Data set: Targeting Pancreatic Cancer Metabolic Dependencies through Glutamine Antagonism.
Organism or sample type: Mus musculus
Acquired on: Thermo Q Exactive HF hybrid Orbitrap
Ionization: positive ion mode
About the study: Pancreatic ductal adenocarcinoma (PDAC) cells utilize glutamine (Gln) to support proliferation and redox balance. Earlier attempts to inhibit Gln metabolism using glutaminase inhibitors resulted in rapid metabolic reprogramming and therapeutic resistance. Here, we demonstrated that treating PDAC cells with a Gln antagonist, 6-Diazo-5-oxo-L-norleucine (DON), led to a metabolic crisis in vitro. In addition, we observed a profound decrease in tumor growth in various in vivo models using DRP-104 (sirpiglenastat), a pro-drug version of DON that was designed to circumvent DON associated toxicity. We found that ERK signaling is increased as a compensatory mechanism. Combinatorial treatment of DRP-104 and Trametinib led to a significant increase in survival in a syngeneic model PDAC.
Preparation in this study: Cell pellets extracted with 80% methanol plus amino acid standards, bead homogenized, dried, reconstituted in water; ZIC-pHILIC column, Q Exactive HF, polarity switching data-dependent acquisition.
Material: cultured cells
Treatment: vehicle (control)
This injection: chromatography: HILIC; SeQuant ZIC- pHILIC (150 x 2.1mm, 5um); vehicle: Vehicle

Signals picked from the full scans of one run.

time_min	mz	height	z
0.19	172.1698	7.9e4	-
0.19	138.0550	7.9e4	-
0.19	240.2318	7.7e4	-
0.19	368.2627	7.3e4	-
0.19	87.0447	7.3e4	-
0.19	101.0601	7.0e4	-
0.19	121.9388	6.5e4	-
0.19	157.1337	6.1e4	-
0.19	224.1851	5.8e4	-
0.19	121.8935	5.5e4	-
0.19	184.1122	5.5e4	-
0.19	266.2320	5.5e4	-
0.19	196.1329	5.2e4	-
0.19	252.1798	5.0e4	-
0.19	115.0756	5.0e4	-
0.19	138.0663	4.9e4	-
0.19	155.1545	4.8e4	-
0.19	314.2162	4.7e4	-
0.19	121.9156	4.7e4	-
0.19	84.0563	4.7e4	-
0.19	120.0810	4.4e4	-
0.19	78.0270	4.4e4	-
0.19	282.2782	4.4e4	-
0.19	113.0600	4.2e4	-
0.19	221.0740	4.1e4	-
0.19	684.2013	3.9e4	-
0.19	296.2061	3.8e4	-
0.19	283.1747	3.8e4	-
0.19	186.1852	3.6e4	-
0.19	122.0602	3.6e4	-
0.19	169.0761	3.5e4	-
0.19	137.0459	3.5e4	-
0.19	111.0668	3.5e4	-
0.22	170.0965	1.5e5	-
0.22	89.0603	8.5e4	-
0.22	92.1107	3.5e4	-
0.22	136.0215	3.5e4	-
0.28	217.1068	8.4e4	-
0.28	107.0706	8.2e4	-
0.28	124.0394	5.1e4	-
0.28	399.3457	4.3e4	-
0.28	173.0809	3.7e4	-
0.28	121.9148	3.6e4	-
0.30	102.0553	4.0e4	-
0.37	139.0502	4.0e4	-
0.39	187.1229	3.8e4	-
0.54	212.1502	5.3e4	-
0.54	187.1228	4.1e4	-
0.57	121.9171	3.8e4	-
0.59	103.9557	9.5e4	-
0.72	140.0817	3.4e4	-
0.79	212.0386	5.9e4	-
0.86	121.9158	3.5e4	-
0.92	121.9136	3.6e4	-
0.95	103.9557	9.5e4	-
0.97	252.0484	3.5e4	-
1.06	121.9145	3.9e4	-
1.08	405.1981	8.2e4	-
1.10	103.9557	9.5e4	-
1.26	335.1295	4.5e4	-
1.28	173.1648	4.7e4	-
1.30	121.9154	3.4e4	-
1.37	447.1590	4.2e4	-
1.39	103.9557	1.0e5	-
1.39	147.9836	7.0e4	-
1.42	166.9749	5.1e4	-
1.44	145.9854	1.9e5	-
1.46	236.0724	1.7e5	-
1.46	461.1372	4.8e4	-
1.51	121.9145	4.4e4	-
1.51	121.8925	3.4e4	-
1.56	252.0483	4.4e4	-
1.69	193.0947	5.1e4	-
1.69	169.0722	4.2e4	-
1.72	78.0372	3.5e4	-
1.76	103.9558	1.1e5	-
1.76	121.8942	3.5e4	-
1.78	446.1668	7.0e4	-
1.78	251.0538	6.1e4	-
1.78	121.9162	4.3e4	-
1.85	121.9364	3.6e4	-
1.87	212.0338	8.0e4	-
1.87	217.1068	3.6e4	-
1.87	121.9135	3.6e4	-
1.90	212.1497	5.2e4	-
1.96	252.0481	3.7e4	-
2.05	81.0453	6.3e4	-
2.05	121.9141	4.2e4	-
2.07	252.0487	3.6e4	-
2.10	206.0247	1.5e5	-
2.10	212.0401	7.5e4	-
2.10	515.4109	3.6e4	1
2.14	423.1814	1.9e5	-
2.14	212.1494	8.2e4	-
2.14	211.4254	3.7e4	-
2.16	214.0985	2.4e5	-
2.16	215.0938	1.1e5	-
2.16	157.1699	4.1e4	-
2.16	195.1228	3.8e4	-
2.18	212.0387	1.1e5	-
2.18	532.4375	6.3e4	1
2.18	243.1486	3.8e4	-
2.21	631.5650	1.5e5	1
2.21	121.8889	1.2e5	-
2.21	78.0343	1.1e5	-
2.21	193.1335	8.7e4	-
2.21	367.3200	6.0e4	-
2.21	613.5559	4.7e4	-
2.21	318.1694	3.5e4	-
2.23	313.2729	1.7e5	-
2.23	520.5075	1.6e5	-
2.23	863.5623	1.2e5	1
2.23	337.2729	1.2e5	-
2.23	700.5703	1.2e5	-
2.23	838.5562	8.1e4	-
2.23	814.5574	7.8e4	-
2.23	775.5461	7.4e4	-
2.23	270.3148	7.2e4	-
2.23	653.5483	7.1e4	-
2.23	776.5414	6.4e4	-
2.23	852.5586	5.8e4	-
2.23	749.5303	5.7e4	-
2.23	836.5410	4.9e4	-
2.23	930.6046	4.3e4	-
2.23	844.6025	3.8e4	-
2.27	575.5020	2.4e5	1
2.27	906.6039	2.3e5	1
2.27	601.5177	2.3e5	1
2.27	121.8902	2.1e5	-
2.27	842.6604	1.9e5	1
2.27	385.2725	1.7e5	1
2.27	605.5502	1.7e5	1
2.27	536.5023	1.5e5	-
2.27	78.0116	1.4e5	-
2.27	902.5727	1.3e5	1
2.27	887.5615	1.1e5	1
2.27	812.5414	1.1e5	1
2.27	78.0108	1.0e5	-
2.27	878.5735	9.5e4	-
2.27	889.5761	9.5e4	1
2.27	816.5733	8.2e4	1
2.27	121.9315	8.1e4	-
2.27	655.5638	7.4e4	1
2.27	611.5402	7.3e4	-
2.27	885.5470	6.8e4	-
2.27	78.0328	6.0e4	-
2.27	731.6049	5.9e4	-
2.27	854.5742	5.5e4	-
2.27	363.2885	5.2e4	-
2.27	549.4863	5.1e4	-
2.27	932.6197	4.5e4	-
2.27	649.6312	4.4e4	-
2.30	811.6656	2.4e5	1
2.30	800.6143	2.1e5	1
2.30	538.5180	2.1e5	1
2.30	121.8915	2.0e5	-
2.30	121.9364	2.0e5	-
2.30	78.0241	1.6e5	-
2.30	487.2962	1.6e5	-
2.30	785.6502	1.5e5	-
2.30	838.6307	1.5e5	1
2.30	599.5018	1.2e5	1
2.30	313.1749	1.0e5	-
2.30	518.4920	9.9e4	-
2.30	521.5120	9.6e4	-
2.30	692.5222	9.4e4	-
2.30	742.5373	8.8e4	-
2.30	804.6088	8.8e4	-
2.30	798.5983	8.3e4	-
2.30	824.6510	8.0e4	-
2.30	707.5744	7.0e4	-
2.30	734.4952	6.8e4	-
2.30	688.5259	6.4e4	-
2.30	78.0153	5.9e4	-
2.30	821.6225	5.8e4	-
2.30	280.1621	5.7e4	-
2.30	826.6658	5.7e4	-
2.30	121.9459	4.7e4	-
2.30	615.5338	4.7e4	-
2.30	409.1823	3.6e4	-
2.33	78.0360	2.2e5	-
2.33	86.0970	2.2e5	-
2.33	78.0131	2.1e5	-
2.33	780.5516	2.1e5	1
2.33	749.6139	1.9e5	-
2.33	834.5984	1.8e5	1
2.33	730.5726	1.6e5	1
2.33	792.5650	1.5e5	1
2.33	675.5417	1.4e5	-
2.33	766.5722	1.3e5	1
2.33	654.3296	9.4e4	-
2.33	140.0106	8.8e4	-
2.33	748.5463	7.6e4	-
2.33	714.5413	7.3e4	-
2.33	885.3664	6.8e4	-
2.33	467.1181	6.8e4	-
2.33	637.3041	6.5e4	-
2.33	142.0862	6.5e4	-
2.33	223.0634	6.5e4	-
2.33	71.0861	6.4e4	-
2.33	741.5249	6.4e4	-
2.33	664.5263	5.9e4	-
2.33	589.5537	5.9e4	-
2.33	639.5730	5.4e4	-
2.33	493.3519	4.8e4	-
2.33	672.6116	4.6e4	-
2.33	336.1801	3.6e4	-
2.36	702.5053	2.5e5	1
2.36	121.9142	2.4e5	-
2.36	750.5415	2.4e5	1
2.36	794.6260	2.1e5	1
2.36	820.6406	2.1e5	1
2.36	836.6142	2.0e5	1
2.36	78.0245	1.7e5	-
2.36	716.5222	1.6e5	1
2.36	676.4891	1.6e5	-
2.36	487.6600	1.5e5	-
2.36	792.5877	1.5e5	1
2.36	770.5674	1.4e5	1
2.36	420.3311	1.3e5	-
2.36	776.5785	1.3e5	1
2.36	680.4786	1.3e5	-
2.36	766.5942	1.2e5	1
2.36	360.3465	1.1e5	-
2.36	78.0019	1.1e5	-
2.36	371.1005	1.0e5	-
2.36	818.6040	1.0e5	-
2.36	167.0337	1.0e5	-
2.36	840.6463	1.0e5	1
2.36	610.5386	8.8e4	-
2.36	706.5726	8.5e4	-
2.36	756.5876	8.2e4	-
2.36	78.0410	7.8e4	-
2.36	121.9191	7.6e4	-
2.36	537.5059	7.5e4	-
2.36	113.1326	7.3e4	-
2.36	121.9209	7.3e4	-
2.36	802.5937	6.9e4	-
2.36	828.6823	6.7e4	-
2.36	427.3129	6.5e4	-
2.36	774.5623	6.4e4	1
2.36	285.2420	6.3e4	-
2.36	301.5000	6.1e4	-
2.36	77.9902	5.3e4	-
2.36	729.5612	5.3e4	-
2.36	121.9293	5.2e4	-
2.36	870.6931	5.0e4	-
2.36	78.0088	4.9e4	-
2.36	93.7644	4.7e4	-
2.36	778.5366	4.7e4	-
2.36	121.9422	4.3e4	-
2.39	78.0135	2.0e5	-
2.39	806.5674	2.0e5	1
2.39	752.5573	1.8e5	1
2.39	728.5217	1.8e5	1
2.39	754.5365	1.7e5	1
2.39	766.5365	1.6e5	1
2.39	792.6091	1.5e5	1
2.39	704.5565	1.1e5	1
2.39	371.3148	1.1e5	-
2.39	429.3717	1.1e5	-
2.39	381.2989	9.6e4	-
2.39	754.5724	9.6e4	-
2.39	449.3265	8.5e4	-
2.39	820.6184	8.4e4	-
2.39	689.5580	8.4e4	-
2.39	407.2784	7.4e4	-
2.39	121.9574	7.2e4	-
2.39	78.0380	6.8e4	-
2.39	121.9087	6.2e4	-
2.39	476.1056	6.1e4	-
2.39	121.9170	6.0e4	-
2.39	796.5816	5.9e4	-
2.39	616.4618	5.7e4	-
2.39	105.9539	5.6e4	-
2.39	487.8383	5.1e4	-
2.39	487.4820	5.1e4	-
2.39	389.2679	5.1e4	-
2.39	121.8963	4.5e4	-
2.39	776.6052	4.3e4	-
2.39	799.6664	3.9e4	-
2.39	77.9788	3.5e4	-
2.43	121.9348	2.2e5	-
2.43	352.3566	2.1e5	1
2.43	768.5527	2.1e5	-
2.43	357.2992	1.3e5	-
2.43	344.0753	1.0e5	-
2.43	366.3724	9.3e4	-
2.43	432.3675	9.2e4	-
2.43	675.6749	7.3e4	-
2.43	676.5452	6.3e4	-
2.43	802.6284	5.5e4	-
2.43	608.4634	4.9e4	-
2.43	121.9267	4.0e4	-
2.46	439.3382	2.1e5	-
2.46	78.0347	1.5e5	-
2.46	403.2799	1.1e5	-
2.46	78.0472	9.8e4	-
2.46	378.3567	8.1e4	-
2.46	677.4929	7.8e4	-
2.46	344.3234	6.7e4	-
2.46	326.3047	6.0e4	-
2.46	424.3626	5.4e4	-
2.46	287.2365	4.3e4	-
2.49	405.3564	1.3e5	-
2.49	334.3098	1.3e5	-
2.49	441.3538	1.1e5	-
2.49	383.3298	9.0e4	-
2.49	78.0295	7.6e4	-
2.49	438.3782	6.5e4	-
2.49	482.4041	5.9e4	-
2.49	384.2201	5.7e4	-
2.49	121.9457	5.3e4	-
2.49	361.3497	4.2e4	-
2.52	121.9108	2.1e5	-
2.52	78.0117	2.1e5	-
2.52	78.0346	2.0e5	-
2.52	78.0232	1.7e5	-
2.52	395.2917	1.7e5	-
2.52	361.3303	1.5e5	-
2.52	321.3145	1.5e5	-
2.52	353.3037	1.5e5	-
2.52	487.6513	1.2e5	-
2.52	440.3569	1.1e5	-
2.52	748.5773	9.5e4	-
2.52	407.3550	9.4e4	-
2.52	365.3029	9.1e4	-
2.52	325.3288	9.0e4	-
2.52	740.5205	8.7e4	-
2.52	350.3257	8.2e4	-
2.52	700.5262	7.8e4	-
2.52	78.0287	7.6e4	-
2.52	690.5059	7.3e4	-
2.52	411.3071	6.9e4	-
2.52	121.9219	6.5e4	-
2.52	740.5567	5.8e4	-
2.52	289.2520	5.0e4	-
2.52	484.3833	4.6e4	-
2.52	399.3461	4.3e4	-
2.52	289.2732	4.2e4	-
2.55	394.3517	1.3e5	-
2.55	121.9567	6.7e4	-
2.55	345.3355	6.6e4	-
2.55	167.0912	6.5e4	-
2.55	285.2208	6.3e4	-
2.55	78.0006	6.3e4	-
2.55	173.1647	4.6e4	-
2.58	333.2993	9.3e4	-
2.58	78.0454	8.6e4	-
2.58	340.3568	6.4e4	-
2.58	552.4011	5.5e4	-
2.58	403.3408	4.3e4	-
2.60	396.3311	1.7e5	-
2.60	354.3357	1.1e5	-
2.60	726.5417	1.1e5	1
2.60	379.2833	1.0e5	-
2.60	265.2522	7.5e4	-
2.60	237.9108	7.2e4	-
2.60	748.5261	7.0e4	-
2.60	213.0940	5.7e4	-
2.60	440.3419	5.7e4	-
2.60	465.3776	5.7e4	-
2.60	375.3102	5.1e4	-
2.60	263.2365	4.7e4	-
2.60	487.4726	4.4e4	-
2.62	352.3051	2.0e5	-
2.62	121.9331	1.8e5	-
2.62	335.2784	1.5e5	-
2.62	291.2525	1.4e5	-
2.62	377.3255	1.2e5	-
2.62	308.2789	1.1e5	-
2.62	292.1029	9.9e4	-
2.62	422.3825	9.5e4	-
2.62	390.3286	8.3e4	-
2.62	308.2944	6.2e4	-
2.62	500.3785	6.2e4	-
2.62	359.3146	5.7e4	-
2.62	329.2680	4.2e4	-
2.65	121.8903	2.0e5	-
2.65	393.3471	1.5e5	-
2.65	307.1899	1.2e5	-
2.65	299.2574	1.0e5	-
2.65	769.5567	9.9e4	-
2.65	305.2468	8.0e4	-
2.65	315.2888	7.8e4	-
2.65	578.4165	7.0e4	-
2.65	387.1923	6.7e4	-
2.65	336.3100	6.1e4	-
2.65	295.2263	5.7e4	-
2.65	151.0613	5.2e4	-
2.65	203.1063	4.7e4	-
2.65	396.3104	4.6e4	-
2.68	256.2631	2.1e5	-
2.68	263.2002	1.5e5	-
2.68	303.2314	1.4e5	-
2.68	341.3043	1.2e5	-
2.68	294.2059	1.1e5	-
2.68	526.3126	1.1e5	-
2.68	584.3266	6.4e4	-
2.68	296.2579	4.8e4	-
